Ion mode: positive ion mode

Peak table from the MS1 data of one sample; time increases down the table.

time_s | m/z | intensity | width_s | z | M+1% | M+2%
255 | 794.422 | 3.2e3 | 3 | - | - | -
255 | 784.580 | 2.2e3 | 3 | - | - | -
256 | 786.497 | 8.3e3 | 3 | - | - | -
256 | 314.135 | 5.5e3 | 3 | - | - | -
256 | 932.764 | 2.8e3 | 3 | - | - | -
256 | 147.039 | 2.6e3 | 2 | - | - | -
256 | 786.802 | 2.2e3 | 4 | - | - | -
256 | 800.421 | 2.1e3 | 2 | - | - | -
256 | 215.921 | 1.9e3 | 3 | - | - | -
256 | 851.951 | 1.2e4 | 5 | - | - | -
256 | 730.389 | 3.2e3 | 2 | - | - | -
256 | 730.247 | 3.1e3 | 5 | - | - | -
256 | 356.077 | 2.9e3 | 2 | - | - | -
256 | 854.866 | 2.6e3 | 3 | - | - | -
256 | 631.339 | 1.9e3 | 3 | - | - | -
256 | 929.312 | 1.5e4 | 5 | - | - | -
256 | 852.117 | 6.1e3 | 6 | - | - | -
256 | 946.316 | 4.7e3 | 7 | - | - | -
256 | 439.163 | 3.7e3 | 2 | - | - | -
256 | 854.950 | 3.5e3 | 4 | - | - | -
256 | 852.281 | 3.3e3 | 2 | - | - | -
256 | 780.555 | 3.0e3 | 8 | - | - | -
256 | 929.678 | 2.6e3 | 4 | - | - | -
257 | 479.141 | 1.1e4 | 3 | 1 | 19 | 102
257 | 257.979 | 4.2e3 | 12 | - | - | -
257 | 845.617 | 2.4e3 | 2 | - | - | -
257 | 290.074 | 8.5e3 | 3 | - | - | -
257 | 841.508 | 3.0e3 | 2 | - | - | -
257 | 167.551 | 2.0e3 | 3 | - | - | -
257 | 236.999 | 2.6e3 | 8 | - | - | -
257 | 932.754 | 2.6e3 | 2 | - | - | -
258 | 867.368 | 4.3e3 | 2 | - | - | -
258 | 202.216 | 5.0e3 | 2 | - | - | -
258 | 922.309 | 2.5e3 | 3 | - | - | -
258 | 215.924 | 2.0e3 | 3 | - | - | -
258 | 891.058 | 3.1e3 | 2 | - | - | -
259 | 318.875 | 1.9e3 | 16 | - | - | -
259 | 163.074 | 3.1e3 | 3 | - | - | -
259 | 177.953 | 2.0e3 | 14 | - | - | -
259 | 857.019 | 1.9e3 | 3 | - | - | -
259 | 781.561 | 2.7e3 | 3 | - | - | -
260 | 918.218 | 8.2e3 | 5 | - | - | -
260 | 836.287 | 1.9e3 | 3 | - | - | -
260 | 918.489 | 6.9e3 | 3 | - | - | -
260 | 841.788 | 5.5e3 | 5 | - | - | -
260 | 199.184 | 7.7e3 | 4 | - | - | -
260 | 841.952 | 5.1e3 | 4 | - | - | -
260 | 799.270 | 2.5e3 | 2 | - | - | -
260 | 154.005 | 2.1e3 | 14 | - | - | -
260 | 103.957 | 2.1e3 | 5 | - | - | -
261 | 971.912 | 2.5e3 | 3 | - | - | -
261 | 272.933 | 7.1e3 | 8 | - | - | -
261 | 841.338 | 3.8e3 | 2 | - | - | -
261 | 950.248 | 2.4e3 | 3 | - | - | -
261 | 780.547 | 2.2e3 | 3 | - | - | -
261 | 274.965 | 2.1e3 | 7 | - | - | -
261 | 204.890 | 2.0e3 | 16 | - | - | -
261 | 247.891 | 2.0e3 | 14 | - | - | -
261 | 262.236 | 6.6e3 | 2 | - | - | -
261 | 219.897 | 4.0e3 | 75 | - | - | -
261 | 842.117 | 2.7e3 | 3 | - | - | -
261 | 798.217 | 2.4e3 | 3 | - | - | -
261 | 836.077 | 2.3e3 | 2 | - | - | -
261 | 759.580 | 1.8e3 | 3 | - | - | -
262 | 810.601 | 2.5e3 | 4 | - | - | -
262 | 761.595 | 2.1e3 | 4 | - | - | -
262 | 716.457 | 1.2e4 | 2 | 1 | 33 | -
262 | 558.363 | 6.6e3 | 2 | - | - | -
262 | 272.936 | 7.2e3 | 8 | - | - | -
262 | 797.051 | 3.2e3 | 3 | - | - | -
262 | 890.590 | 2.0e3 | 1 | - | - | -
263 | 929.128 | 4.9e3 | 3 | - | - | -
263 | 167.548 | 2.3e3 | 22 | - | - | -
263 | 230.889 | 2.0e3 | 17 | - | - | -
263 | 918.402 | 4.6e3 | 3 | - | - | -
263 | 215.921 | 2.2e3 | 4 | - | - | -
263 | 257.979 | 4.7e3 | 3 | - | - | -
263 | 282.903 | 3.5e3 | 24 | - | - | -
263 | 841.338 | 3.2e3 | 3 | - | - | -
263 | 185.022 | 3.2e3 | 26 | - | - | -
263 | 890.886 | 3.0e3 | 5 | - | - | -
264 | 163.075 | 4.3e3 | 3 | - | - | -
264 | 126.989 | 3.2e3 | 14 | - | - | -
264 | 226.215 | 2.4e3 | 2 | - | - | -
264 | 274.968 | 2.2e3 | 8 | - | - | -
264 | 245.917 | 1.9e3 | 9 | - | - | -
264 | 739.966 | 2.9e3 | 3 | - | - | -
264 | 761.584 | 1.9e3 | 2 | - | - | -
264 | 173.929 | 1.9e3 | 16 | - | - | -
265 | 851.871 | 5.6e3 | 7 | - | - | -
266 | 210.185 | 2.9e3 | 2 | - | - | -
266 | 803.283 | 4.9e3 | 2 | - | - | -
266 | 757.309 | 3.5e3 | 2 | - | - | -
266 | 929.035 | 3.5e3 | 4 | - | - | -
266 | 841.280 | 2.5e3 | 4 | - | - | -
267 | 780.556 | 3.7e3 | 10 | - | - | -
267 | 873.471 | 8.5e3 | 6 | - | - | -
267 | 761.589 | 2.2e3 | 27 | - | - | -
268 | 728.062 | 5.5e3 | 6 | 2 | 49 | -
268 | 727.896 | 4.2e3 | 6 | 3 | 108 | -
268 | 366.138 | 3.6e3 | 8 | - | - | -
268 | 728.392 | 3.4e3 | 7 | - | - | -
268 | 932.840 | 2.8e3 | 2 | - | - | -
268 | 873.672 | 7.9e3 | 6 | - | - | -
268 | 873.269 | 6.6e3 | 4 | - | - | -
268 | 874.070 | 3.9e3 | 6 | - | - | -
268 | 873.076 | 3.5e3 | 2 | - | - | -
268 | 873.868 | 6.1e3 | 6 | - | - | -
269 | 658.237 | 5.4e3 | 7 | - | - | -
269 | 780.548 | 1.9e3 | 3 | - | - | -
269 | 968.390 | 2.6e3 | 3 | - | - | -
270 | 946.315 | 3.3e3 | 3 | - | - | -
270 | 192.138 | 2.5e3 | 3 | - | - | -
271 | 784.585 | 2.0e3 | 3 | - | - | -
271 | 245.917 | 1.9e3 | 4 | - | - | -
272 | 176.554 | 2.1e3 | 26 | - | - | -
272 | 759.571 | 2.1e3 | 21 | - | - | -
272 | 274.965 | 2.0e3 | 3 | - | - | -
272 | 169.045 | 3.7e3 | 32 | - | - | -
272 | 181.122 | 2.5e3 | 3 | - | - | -
272 | 186.037 | 2.0e3 | 3 | - | - | -
273 | 803.294 | 2.5e3 | 5 | - | - | -
274 | 557.219 | 7.7e3 | 3 | 1 | 25 | -
274 | 218.151 | 3.2e3 | 31 | - | - | -
274 | 997.563 | 2.1e3 | 3 | - | - | -
274 | 841.329 | 2.3e3 | 2 | - | - | -
274 | 240.968 | 1.9e3 | 3 | - | - | -
275 | 185.115 | 2.9e3 | 4 | - | - | -
275 | 129.979 | 2.5e3 | 26 | - | - | -
275 | 918.218 | 2.2e3 | 3 | - | - | -
275 | 938.210 | 4.5e3 | 4 | - | - | -
275 | 860.113 | 3.7e3 | 4 | - | - | -
275 | 860.276 | 3.8e3 | 3 | - | - | -
276 | 938.389 | 4.1e3 | 4 | - | - | -
276 | 287.173 | 1.0e4 | 3 | - | - | -
276 | 265.190 | 4.9e3 | 2 | - | - | -
276 | 938.671 | 2.9e3 | 4 | - | - | -
277 | 219.899 | 4.3e3 | 3 | - | - | -
277 | 873.868 | 2.5e3 | 5 | - | - | -
277 | 274.968 | 2.0e3 | 4 | - | - | -
277 | 367.136 | 8.7e3 | 3 | - | - | -
277 | 185.022 | 3.8e3 | 10 | - | - | -
278 | 316.247 | 4.8e3 | 2 | - | - | -
278 | 282.903 | 3.7e3 | 12 | - | - | -
278 | 239.966 | 9.0e3 | 26 | - | - | -
279 | 873.670 | 2.7e3 | 12 | - | - | -
279 | 274.965 | 1.9e3 | 3 | - | - | -
280 | 185.115 | 3.3e3 | 4 | - | - | -
280 | 279.092 | 1.0e4 | 127 | 1 | 17 | -
280 | 301.075 | 3.3e3 | 71 | - | - | -
282 | 271.188 | 9.5e3 | 4 | - | - | -
282 | 185.022 | 3.7e3 | 5 | - | - | -
282 | 960.253 | 2.1e3 | 3 | - | - | -
282 | 784.585 | 2.0e3 | 3 | - | - | -
283 | 274.968 | 2.0e3 | 3 | - | - | -
283 | 247.176 | 2.7e3 | 3 | - | - | -
283 | 187.055 | 1.9e3 | 83 | - | - | -
283 | 223.063 | 2.2e3 | 2 | - | - | -
283 | 344.212 | 5.4e3 | 3 | - | - | -
283 | 970.861 | 2.4e3 | 2 | - | - | -
284 | 308.125 | 4.8e3 | 3 | - | - | -
284 | 247.891 | 2.6e3 | 14 | - | - | -
284 | 226.215 | 2.3e3 | 2 | - | - | -
284 | 270.168 | 2.9e3 | 3 | - | - | -
284 | 177.951 | 2.0e3 | 20 | - | - | -
285 | 70.012 | 2.5e3 | 120 | - | - | -
285 | 512.196 | 2.4e3 | 17 | - | - | -
285 | 236.999 | 3.1e3 | 38 | - | - | -
286 | 282.903 | 3.7e3 | 3 | - | - | -
286 | 274.965 | 2.2e3 | 6 | - | - | -
286 | 229.945 | 2.0e3 | 5 | - | - | -
287 | 206.189 | 2.0e3 | 2 | - | - | -
287 | 240.965 | 2.0e3 | 6 | - | - | -
287 | 255.010 | 1.9e3 | 34 | - | - | -
287 | 359.289 | 7.9e3 | 2 | - | - | -
288 | 90.526 | 4.0e3 | 41 | - | - | -
288 | 217.107 | 2.0e3 | 2 | - | - | -
289 | 90.507 | 3.9e3 | 7 | - | - | -
289 | 165.045 | 4.2e3 | 121 | - | - | -
289 | 780.551 | 2.5e3 | 14 | - | - | -
289 | 186.036 | 2.3e3 | 105 | - | - | -
289 | 257.979 | 4.7e3 | 17 | - | - | -
290 | 348.200 | 2.1e3 | 2 | - | - | -
290 | 125.037 | 2.0e3 | 21 | - | - | -
290 | 353.157 | 1.0e4 | 3 | 1 | 16 | -
290 | 803.290 | 2.4e3 | 7 | - | - | -
290 | 204.889 | 1.9e3 | 29 | - | - | -
290 | 229.945 | 1.9e3 | 1 | - | - | -
292 | 231.907 | 6.0e3 | 14 | - | - | -
292 | 365.276 | 3.9e3 | 3 | - | - | -
292 | 136.061 | 2.3e3 | 80 | - | - | -
292 | 605.545 | 2.3e3 | 3 | - | - | -
292 | 271.920 | 1.9e3 | 2 | - | - | -
294 | 350.141 | 3.2e3 | 3 | - | - | -
294 | 171.137 | 3.8e3 | 2 | - | - | -
294 | 89.507 | 2.0e3 | 63 | - | - | -
294 | 256.263 | 3.2e3 | 3 | - | - | -
294 | 873.881 | 2.9e3 | 3 | - | - | -
294 | 245.914 | 2.3e3 | 24 | - | - | -
295 | 177.952 | 2.1e3 | 7 | - | - | -
